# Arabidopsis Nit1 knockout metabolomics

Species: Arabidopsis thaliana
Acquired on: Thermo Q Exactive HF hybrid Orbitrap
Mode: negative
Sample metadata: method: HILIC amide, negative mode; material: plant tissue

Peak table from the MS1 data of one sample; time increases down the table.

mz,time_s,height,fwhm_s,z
322.115,444,1.1e6,3,1
495.136,444,4.2e5,3,-
233.030,444,1.1e6,3,-
127.039,444,2.7e5,3,-
398.113,444,2.5e5,3,-
553.142,445,1.1e6,3,1
218.049,445,4.8e5,2,-
323.081,445,4.4e5,3,-
329.088,445,3.4e5,3,-
91.002,445,1.5e6,3,-
142.998,445,3.0e6,16,-
154.998,445,1.7e6,15,-
370.064,445,1.6e6,6,-
244.119,445,1.4e6,7,1
90.026,445,1.3e6,7,-
100.932,445,1.1e6,14,-
125.023,445,1.1e6,4,1
203.056,445,1.0e6,2,-
194.049,445,1.0e6,13,-
207.029,445,8.2e5,6,-
223.025,445,6.8e5,3,-
403.125,445,6.2e5,2,-
353.073,445,6.2e5,9,1
83.013,445,5.7e5,13,-
60.513,445,5.6e5,12,-
367.105,445,5.2e5,13,-
299.098,445,5.2e5,12,-
174.076,445,4.8e5,4,-
97.028,445,4.4e5,11,-
401.076,445,4.2e5,8,-
63.991,445,4.2e5,13,-
115.039,445,3.3e5,9,-
60.514,445,3.2e5,12,-
227.066,445,3.1e5,11,-
135.044,445,3.1e5,5,-
264.073,445,3.0e5,15,-
213.088,445,2.9e5,2,-
174.040,445,2.8e5,17,-
135.029,445,2.8e5,9,-
120.995,445,2.7e5,7,-
229.012,445,2.7e5,6,-
247.046,445,2.6e5,6,-
356.122,445,2.5e5,3,-
107.034,446,3.9e5,9,-
91.027,446,3.2e5,11,-
87.007,447,3.0e6,6,1
128.958,447,2.3e6,4,-
95.013,447,1.4e6,12,-
73.028,447,6.5e5,12,-
337.151,447,3.5e5,5,-
144.922,447,3.3e5,19,-
105.018,447,2.8e5,5,-
340.125,447,2.8e6,3,1
177.040,447,6.0e5,3,-
115.920,447,2.9e5,19,-
180.972,447,2.6e5,5,-
315.073,448,2.3e6,3,-
193.053,448,2.5e6,7,1
129.018,448,1.7e6,3,-
179.011,448,5.2e5,5,-
340.071,448,3.8e5,2,-
120.037,448,3.7e5,12,-
147.065,448,3.2e5,21,-
62.984,448,2.8e5,13,-
128.034,449,3.7e6,4,-
373.118,449,1.7e6,7,1
383.065,449,8.2e5,12,-
160.007,449,4.8e5,2,-
314.118,449,3.4e5,18,-
129.975,449,7.6e5,8,-
61.985,449,4.9e5,3,-
313.114,450,2.6e6,18,-
163.024,450,9.2e5,18,1
358.099,450,7.2e5,4,-
341.109,450,6.3e5,3,-
361.078,450,3.9e5,3,-
188.056,451,3.3e6,10,1
146.965,451,1.9e6,7,-
283.078,451,8.4e5,6,-
352.125,451,6.1e5,5,-
202.072,451,4.8e5,8,-
330.104,451,3.4e5,5,-
299.077,451,1.9e6,3,1
91.002,451,1.7e6,8,-
236.005,451,1.5e6,4,1
303.036,451,9.0e5,3,1
165.040,451,5.6e5,10,-
518.045,451,4.9e5,3,1
534.019,451,4.0e5,3,-
479.141,451,3.8e5,3,1
387.094,451,3.5e5,2,-
501.162,451,3.4e5,2,-
116.927,451,3.0e5,3,-
137.023,451,3.0e5,3,-
226.996,452,2.3e6,3,1
223.025,452,4.2e5,2,-
88.987,452,4.2e5,2,-
231.931,452,3.7e5,3,-
112.985,452,1.9e6,1,-
175.060,452,8.7e5,4,1
272.063,453,1.8e6,2,1
172.061,453,6.6e5,6,-
208.028,453,5.3e5,2,-
363.116,453,4.3e5,2,-
245.043,453,3.9e5,3,-
359.099,453,3.3e5,2,-
208.985,453,3.1e5,4,-
539.163,453,3.0e5,2,-
115.002,453,1.4e6,1,-
260.003,453,3.6e5,2,-
341.073,453,2.7e5,2,-
115.002,454,3.0e6,2,-
189.996,454,5.0e5,2,-
234.023,454,3.3e5,2,-
203.019,454,2.6e5,3,-
99.008,455,1.4e6,7,-
248.960,456,1.4e6,3,-
316.948,456,9.0e5,3,-
384.936,456,5.1e5,3,-
129.037,456,4.4e5,4,-
452.923,456,3.8e5,3,-
184.058,456,2.8e5,2,-
504.029,456,2.0e6,5,1
217.033,456,1.5e6,3,-
180.972,456,1.0e6,3,-
196.022,456,6.1e5,4,-
384.079,456,4.8e5,3,-
338.074,456,4.0e5,2,-
332.982,456,3.8e5,4,-
176.020,456,3.2e5,4,-
344.128,456,3.1e5,3,-
131.034,457,3.7e6,3,-
85.028,457,1.9e6,5,1
243.012,457,1.4e6,4,-
297.119,457,1.4e6,3,1
181.071,457,1.2e6,3,-
95.013,457,1.1e6,4,-
278.032,457,9.6e5,5,-
116.071,457,8.3e5,6,-
83.013,457,5.2e5,6,-
341.109,457,4.4e5,4,-
231.048,457,3.7e5,3,-
572.017,457,3.6e5,5,-
182.043,457,3.5e5,3,-
346.019,457,2.6e5,3,-
115.039,457,2.6e5,6,-
296.135,457,9.3e5,3,1
146.045,457,8.5e5,4,-
178.048,457,4.3e5,2,-
222.983,457,3.3e5,4,-
289.037,457,3.2e5,3,-
343.125,457,2.4e6,4,-
209.066,457,1.6e6,4,-
326.110,457,1.1e6,2,-
114.055,457,9.0e5,5,-
223.028,457,4.0e5,5,-
97.028,457,3.3e5,5,-
237.062,457,3.0e5,3,-
168.033,458,3.7e6,3,-
309.113,458,1.3e6,5,-
313.130,458,1.3e6,2,-
177.076,458,1.2e6,3,-
299.098,458,1.2e6,3,-
401.112,458,1.2e6,3,-
160.061,458,1.1e6,3,-
315.094,458,9.2e5,2,-
359.120,458,8.8e5,5,-
102.018,458,6.8e5,3,-
73.028,458,6.5e5,4,-
390.054,458,5.2e5,4,-
293.099,458,5.0e5,2,-
282.083,458,4.7e5,2,-
124.006,458,4.5e5,2,-
117.018,458,4.0e5,7,-
204.087,458,3.9e5,2,-
277.054,458,3.4e5,2,-
234.023,458,3.4e5,2,-
130.086,458,3.0e5,3,-
301.060,458,2.8e5,2,-
422.026,458,3.5e6,4,1
195.033,458,3.1e6,4,1
193.035,458,2.8e6,4,-
182.990,458,1.8e6,5,-
106.980,458,1.5e6,5,-
174.016,458,1.4e6,4,-
193.071,458,9.7e5,4,-
144.029,458,9.2e5,4,-
297.047,458,8.1e5,2,-
120.995,458,7.4e5,5,-
126.019,458,7.0e5,4,-
209.049,458,6.9e5,4,-
304.068,458,6.4e5,5,-
309.065,458,4.7e5,2,-
279.036,458,4.6e5,2,-
230.067,458,3.9e5,4,-
132.029,458,3.9e5,3,-
122.975,458,3.3e5,2,-
109.010,458,3.3e5,4,-
351.156,458,3.2e5,2,-
172.097,458,3.1e6,4,1
361.067,458,1.4e6,3,2
173.045,458,1.0e6,5,-
303.036,458,6.7e5,3,-
339.093,458,4.7e5,2,-
172.228,458,4.0e5,3,-
325.057,458,3.8e5,2,-
238.036,459,3.2e6,3,1
122.024,459,2.7e6,3,-
351.057,459,2.5e6,3,-
325.078,459,2.2e6,3,1
357.083,459,1.1e6,2,-
216.051,459,8.9e5,3,-
355.088,459,7.4e5,2,-
142.050,459,6.8e5,3,-
189.076,459,6.5e5,3,-
397.081,459,6.4e5,2,-
174.389,459,6.4e5,2,-
175.663,459,6.2e5,2,-
158.081,459,5.0e5,3,-
129.018,459,3.7e6,4,-
145.013,459,2.5e6,3,-
167.020,459,1.1e6,2,-
219.050,459,1.1e6,2,-
194.049,459,9.2e5,3,-
207.050,459,8.3e5,7,-
133.436,459,6.6e5,2,-
132.592,459,6.6e5,2,-
144.065,459,4.4e5,3,-
403.052,459,4.1e5,3,-
177.886,459,3.7e5,4,-
72.992,460,1.1e6,3,-
165.040,460,6.6e5,5,-
72.016,460,4.1e5,6,-
131.158,460,2.7e5,6,-
239.059,460,3.2e6,4,1
215.032,460,3.0e6,4,-
174.980,460,2.7e6,4,-
177.040,460,2.5e6,4,-
267.055,460,1.8e6,8,-
163.024,460,1.3e6,4,-
361.054,460,1.2e6,2,-
360.115,460,1.1e6,2,-
365.086,460,7.3e5,2,-
260.002,460,7.3e5,3,-
217.029,460,7.0e5,3,-
174.040,460,5.5e5,3,-
134.906,460,4.9e5,3,-
159.029,460,4.8e5,5,-
419.047,460,4.6e5,3,-
235.028,460,4.6e5,3,-
179.010,460,4.3e5,5,-
291.036,460,4.3e5,3,-
338.110,460,3.3e5,1,-
275.041,460,2.9e5,3,-
272.063,461,3.4e6,3,1
209.066,461,1.8e6,4,1
245.043,461,1.0e6,2,-
162.040,461,8.8e5,2,-
315.094,461,6.7e5,2,-
254.015,461,5.4e5,3,-
222.983,461,2.8e5,3,-
467.168,461,2.6e5,2,-
119.034,462,2.7e6,3,-
302.073,462,1.1e6,3,-
132.066,462,1.1e6,3,1
133.008,463,7.6e5,4,-
382.101,463,3.8e5,2,-
91.002,463,2.0e6,3,-
217.991,464,1.6e6,16,1
309.119,464,1.1e6,4,1
289.018,464,6.5e5,14,1
103.002,464,4.7e5,4,-
500.142,464,4.1e5,2,1
154.998,464,6.7e5,4,1
215.019,464,4.1e5,4,-
277.020,464,2.8e5,3,-
260.024,465,5.3e5,3,1
91.002,466,2.0e6,10,-
105.018,466,1.6e6,6,-
161.045,468,3.2e6,5,1
119.034,468,2.1e6,5,1
205.035,468,1.8e6,4,1
88.039,468,1.1e6,2,-
103.002,468,4.6e5,4,-
349.089,468,3.8e5,2,-
252.055,468,7.8e5,2,1
261.073,469,4.0e5,2,-
162.022,469,4.3e5,2,-
409.136,470,4.2e5,4,1
314.088,470,3.6e5,2,1
343.125,470,3.1e5,4,1
105.018,471,1.1e6,3,-
193.035,471,6.2e5,3,-
173.008,472,1.0e6,2,-
133.049,472,8.1e5,3,1
174.040,473,2.7e6,4,1
101.023,473,8.0e5,11,-
506.152,473,4.5e5,2,1
523.142,473,4.2e5,2,1
353.099,473,4.0e5,2,1
594.169,473,3.5e5,2,1
175.060,473,1.6e6,5,1
61.987,474,3.8e6,2,-
337.078,474,1.0e6,2,1
133.049,474,9.2e5,2,1
71.012,474,8.0e5,7,-
245.114,474,4.9e5,2,-
281.088,474,3.8e5,2,-
155.045,474,5.4e5,2,-
486.158,474,3.5e5,3,1
201.051,475,3.3e5,3,-
165.040,475,1.1e6,2,-
144.029,476,5.4e5,4,-
159.077,476,3.7e5,3,-
130.050,477,3.4e5,2,-
294.045,477,7.8e5,4,1
252.055,477,6.4e5,3,-
88.039,478,2.6e6,1,1
146.965,478,1.3e6,9,-
112.984,478,8.1e5,11,-
277.054,478,3.0e5,4,-
163.060,478,2.7e6,3,1
89.023,478,2.4e6,3,1
179.001,478,2.2e6,8,1
207.051,478,2.2e6,3,1
128.034,478,2.1e6,13,-
71.012,478,1.9e6,3,-
130.050,478,1.8e6,2,1
193.071,478,1.2e6,9,-
105.018,478,1.1e6,3,-
227.997,478,9.4e5,2,-
111.019,478,9.3e5,2,-
91.058,478,8.7e5,3,-
175.060,478,7.4e5,3,-
117.018,478,4.4e5,3,-
345.104,478,3.6e5,3,-
154.998,478,3.6e5,3,-
75.007,478,3.1e5,4,-
85.028,478,2.9e5,2,-
111.008,478,2.9e5,7,-
131.159,478,2.8e5,4,-
215.115,478,2.7e5,2,-
221.066,478,2.7e5,3,-
287.052,479,2.5e6,2,1
101.023,479,9.7e5,3,1
417.079,479,9.4e5,2,-
129.018,479,9.3e5,7,-
419.141,479,8.6e5,3,1
245.030,479,5.1e5,3,-
371.060,479,4.5e5,2,-
308.992,479,2.9e5,2,-
366.068,479,2.3e6,2,1
607.152,479,6.4e5,2,-
629.134,479,5.5e5,2,-
91.002,480,2.0e6,3,-
160.061,480,6.8e5,3,-
367.107,480,2.8e5,2,-
146.965,482,6.8e5,3,-
493.178,482,9.4e5,2,1
159.077,482,5.6e5,3,-
329.109,483,3.4e6,2,1
346.099,483,2.6e6,3,1
283.104,483,2.4e6,2,1
146.081,483,9.8e5,3,-
341.091,483,5.9e5,3,1
233.023,483,4.2e5,3,-
251.077,483,4.0e5,3,-
319.080,483,2.7e5,3,-
210.007,484,3.8e6,2,1
395.096,484,1.8e6,3,1
101.023,484,9.4e5,4,-
449.151,484,4.2e5,5,-
183.974,484,4.0e5,2,-
351.070,484,1.9e6,3,1
302.073,484,1.7e6,3,-
239.077,484,1.2e6,3,1
216.062,484,6.9e5,2,-
535.155,484,2.6e5,2,-
91.002,485,2.1e6,13,-
146.045,485,3.0e5,3,-
78.958,485,1.3e6,2,-
310.057,485,1.3e6,3,1
266.067,485,3.1e5,2,-
225.004,487,1.4e6,8,1
222.978,487,9.0e5,4,-
233.078,487,6.9e5,2,-
278.052,487,6.5e5,3,1
195.962,487,5.1e5,7,-
427.117,487,3.9e5,2,-
234.044,487,3.3e5,3,-
356.953,487,2.7e5,4,-
202.035,487,2.9e6,4,1
128.034,487,1.9e6,14,-
78.958,487,1.7e6,3,-
89.023,487,1.5e6,9,-
132.986,487,1.2e6,5,-
101.023,487,1.2e6,4,-
193.035,487,7.3e5,3,-
407.096,487,7.3e5,5,-
239.059,487,6.9e5,4,-
